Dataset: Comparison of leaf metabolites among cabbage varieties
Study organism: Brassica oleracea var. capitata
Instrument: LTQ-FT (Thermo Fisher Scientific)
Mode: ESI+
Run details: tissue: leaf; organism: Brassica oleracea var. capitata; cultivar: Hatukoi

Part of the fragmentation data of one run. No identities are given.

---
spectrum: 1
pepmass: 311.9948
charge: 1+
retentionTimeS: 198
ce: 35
ions:
  177.051: 5
  179.106: 3
  204.070: 23
  205.062: 3
  206.013: 11
  208.177: 3
  209.264: 5
  210.137: 6
  211.126: 6
  245.250: 5
  246.116: 63
  247.127: 19
  248.074: 37
  249.132: 4
  269.294: 10
  270.084: 55
  283.235: 25
  284.034: 100

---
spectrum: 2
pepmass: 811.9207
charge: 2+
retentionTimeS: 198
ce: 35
ions:
  665.924: 6
  666.624: 13
  680.220: 43
  680.998: 26
  722.830: 9
  723.647: 8
  728.486: 8
  736.806: 100
  737.558: 63
  788.565: 26
  789.472: 6
  793.677: 12
  802.640: 6
  1066.564: 8
  1164.692: 10
  1165.548: 20
  1166.472: 8
  1222.619: 7

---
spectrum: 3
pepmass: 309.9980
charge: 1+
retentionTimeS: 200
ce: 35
ions:
  177.095: 4
  202.021: 8
  203.943: 17
  208.121: 4
  209.105: 7
  240.007: 4
  244.087: 30
  245.019: 5
  245.998: 52
  247.002: 6
  267.922: 53
  282.094: 100

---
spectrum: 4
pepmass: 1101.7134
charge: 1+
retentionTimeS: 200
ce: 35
ions:
  339.274: 4
  485.335: 14
  486.268: 5
  504.257: 4
  536.293: 3
  598.311: 3
  607.291: 8
  632.346: 3
  647.252: 25
  665.229: 100
  745.340: 3
  891.337: 6
  892.253: 7
  970.479: 3
  988.407: 4
  1043.500: 17
  1083.699: 24

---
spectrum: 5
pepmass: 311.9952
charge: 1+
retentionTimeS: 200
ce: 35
ions:
  177.009: 7
  204.005: 22
  206.105: 10
  210.145: 6
  211.196: 7
  246.024: 66
  247.092: 15
  248.059: 33
  249.009: 7
  269.897: 64
  283.114: 15
  284.008: 100

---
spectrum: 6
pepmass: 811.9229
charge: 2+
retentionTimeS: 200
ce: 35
ions:
  666.183: 6
  666.973: 5
  680.297: 32
  681.036: 18
  722.798: 8
  723.546: 5
  728.137: 3
  737.007: 100
  737.968: 12
  788.307: 9
  789.003: 10
  793.699: 6
  802.602: 5
  1066.488: 6
  1164.621: 5
  1165.595: 12
  1166.583: 7
  1222.635: 5

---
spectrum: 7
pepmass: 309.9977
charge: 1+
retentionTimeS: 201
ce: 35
ions:
  177.109: 6
  201.978: 10
  203.965: 22
  208.115: 5
  209.127: 7
  240.012: 3
  244.023: 27
  245.185: 9
  246.094: 60
  247.064: 8
  267.870: 55
  282.003: 100

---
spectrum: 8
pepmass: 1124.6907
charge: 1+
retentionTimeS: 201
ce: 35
ions:
  994.738: 4
  995.639: 7
  1038.601: 4
  1065.659: 44
  1066.644: 100
  1096.671: 4
  1105.845: 14
  1106.689: 22

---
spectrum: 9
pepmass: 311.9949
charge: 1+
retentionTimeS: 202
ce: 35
ions:
  176.870: 6
  203.973: 17
  206.080: 11
  209.226: 3
  210.224: 5
  211.151: 6
  245.971: 61
  247.060: 16
  248.094: 27
  249.073: 4
  269.848: 54
  283.214: 18
  284.041: 100

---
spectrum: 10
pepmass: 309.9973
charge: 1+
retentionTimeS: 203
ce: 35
ions:
  175.062: 3
  177.076: 7
  202.075: 10
  204.032: 20
  208.078: 5
  209.138: 7
  211.194: 3
  244.070: 29
  245.078: 8
  246.081: 59
  247.158: 9
  267.933: 53
  281.290: 7
  281.964: 100

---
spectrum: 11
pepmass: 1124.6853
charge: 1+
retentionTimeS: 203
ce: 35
ions:
  994.589: 5
  995.539: 7
  1038.696: 4
  1065.634: 48
  1066.617: 100
  1096.758: 4
  1105.772: 12
  1106.627: 23

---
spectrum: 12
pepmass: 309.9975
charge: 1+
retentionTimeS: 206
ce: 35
ions:
  174.995: 3
  177.026: 5
  201.985: 10
  203.935: 18
  208.121: 4
  209.098: 6
  211.215: 3
  244.064: 27
  245.178: 12
  246.030: 55
  247.120: 7
  267.872: 51
  281.912: 100

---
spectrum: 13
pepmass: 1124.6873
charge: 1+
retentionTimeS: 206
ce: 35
ions:
  994.501: 6
  995.602: 8
  1038.671: 4
  1065.639: 78
  1066.636: 100
  1095.616: 3
  1096.593: 3
  1105.671: 18
  1106.643: 24

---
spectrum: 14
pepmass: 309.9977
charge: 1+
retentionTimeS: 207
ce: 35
ions:
  177.107: 4
  202.028: 10
  204.009: 15
  208.089: 5
  209.114: 5
  240.048: 3
  244.004: 30
  245.168: 10
  246.084: 54
  247.150: 7
  267.283: 4
  267.956: 49
  281.977: 100

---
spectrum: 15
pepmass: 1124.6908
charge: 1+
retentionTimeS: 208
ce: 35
ions:
  994.549: 7
  995.616: 7
  1038.653: 4
  1065.628: 76
  1066.619: 100
  1095.585: 4
  1096.688: 3
  1105.627: 17
  1106.600: 24

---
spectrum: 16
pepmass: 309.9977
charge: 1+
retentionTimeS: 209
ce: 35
ions:
  177.110: 6
  202.024: 8
  204.114: 15
  208.144: 4
  209.105: 6
  211.133: 3
  244.040: 28
  245.190: 9
  246.074: 51
  247.133: 8
  267.906: 49
  282.006: 100

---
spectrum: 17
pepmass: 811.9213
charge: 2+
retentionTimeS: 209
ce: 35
ions:
  666.251: 16
  666.915: 7
  680.282: 53
  681.022: 28
  723.071: 19
  728.084: 8
  736.831: 100
  737.540: 65
  788.595: 30
  789.474: 5
  794.011: 14
  802.630: 7
  1066.494: 9
  1164.544: 8
  1165.583: 18
  1166.584: 11
  1222.592: 10
  1223.584: 5

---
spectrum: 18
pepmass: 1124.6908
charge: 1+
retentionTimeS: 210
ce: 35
ions:
  994.725: 4
  995.709: 6
  1065.661: 38
  1066.625: 100
  1096.661: 4
  1105.659: 8
  1106.654: 28

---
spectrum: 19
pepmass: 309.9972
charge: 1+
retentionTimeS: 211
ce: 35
ions:
  175.068: 3
  176.993: 5
  202.032: 10
  203.979: 18
  208.092: 4
  209.179: 6
  244.012: 27
  245.267: 9
  246.107: 52
  247.180: 7
  267.968: 52
  281.998: 100

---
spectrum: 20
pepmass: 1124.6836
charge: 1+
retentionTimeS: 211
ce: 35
ions:
  994.741: 4
  995.645: 8
  1038.655: 3
  1065.656: 61
  1066.639: 100
  1096.740: 3
  1105.604: 13
  1106.657: 23

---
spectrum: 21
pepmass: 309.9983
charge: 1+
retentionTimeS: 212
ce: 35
ions:
  176.996: 7
  202.076: 9
  204.031: 19
  208.123: 4
  209.123: 6
  211.215: 4
  244.071: 29
  245.198: 6
  246.090: 56
  247.172: 8
  268.044: 52
  281.940: 100

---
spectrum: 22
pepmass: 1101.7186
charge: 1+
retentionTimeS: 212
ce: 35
ions:
  339.203: 6
  391.235: 3
  485.318: 15
  486.396: 8
  504.316: 7
  607.283: 8
  647.364: 27
  665.249: 100
  834.462: 5
  859.379: 6
  891.424: 8
  892.286: 11
  970.377: 5
  1043.425: 21
  1083.635: 31

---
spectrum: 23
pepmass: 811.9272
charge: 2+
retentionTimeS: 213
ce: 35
ions:
  666.040: 7
  666.648: 11
  680.248: 46
  681.004: 18
  722.900: 14
  728.166: 7
  736.784: 100
  737.525: 44
  788.574: 24
  793.305: 5
  794.032: 9
  802.197: 9
  1065.616: 5
  1066.552: 6
  1164.641: 9
  1165.598: 18
  1166.591: 6
  1222.583: 7

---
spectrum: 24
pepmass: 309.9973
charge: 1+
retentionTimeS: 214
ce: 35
ions:
  177.055: 5
  202.091: 10
  204.034: 19
  208.113: 5
  209.082: 8
  244.103: 30
  245.139: 5
  246.056: 58
  247.125: 8
  267.998: 51
  282.046: 100

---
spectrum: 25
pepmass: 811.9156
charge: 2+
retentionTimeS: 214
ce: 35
ions:
  666.274: 13
  667.040: 6
  680.218: 47
  681.098: 23
  723.140: 13
  728.468: 5
  736.769: 100
  737.503: 42
  788.386: 14
  789.086: 12
  793.664: 11
  802.173: 7
  1066.567: 8
  1164.638: 8
  1165.609: 17
  1166.567: 8
  1222.525: 6
  1223.561: 5

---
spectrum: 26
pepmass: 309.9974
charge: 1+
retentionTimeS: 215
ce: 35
ions:
  176.889: 5
  202.068: 8
  203.975: 19
  208.072: 4
  209.109: 6
  211.048: 3
  244.084: 27
  245.178: 7
  246.089: 58
  247.159: 7
  267.972: 57
  282.098: 100

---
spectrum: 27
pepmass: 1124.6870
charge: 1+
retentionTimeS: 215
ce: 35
ions:
  994.603: 6
  995.690: 7
  1038.731: 3
  1065.703: 85
  1066.640: 100
  1096.671: 4
  1105.693: 18
  1106.672: 26

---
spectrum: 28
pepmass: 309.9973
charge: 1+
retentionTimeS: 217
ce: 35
ions:
  177.111: 5
  202.008: 9
  204.050: 19
  208.184: 5
  209.145: 5
  210.106: 4
  225.001: 3
  244.038: 33
  245.230: 8
  246.045: 58
  247.043: 8
  267.871: 57
  282.010: 100

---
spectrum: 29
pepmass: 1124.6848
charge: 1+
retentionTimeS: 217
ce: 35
ions:
  994.588: 7
  995.690: 7
  1038.632: 4
  1065.640: 83
  1066.619: 100
  1095.768: 3
  1096.824: 4
  1105.688: 20
  1106.669: 27

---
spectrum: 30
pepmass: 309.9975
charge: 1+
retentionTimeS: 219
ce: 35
ions:
  175.109: 3
  177.078: 6
  202.060: 11
  203.981: 22
  208.133: 4
  209.089: 7
  210.119: 4
  244.052: 30
  245.099: 4
  246.042: 59
  247.153: 8
  267.967: 52
  281.955: 100
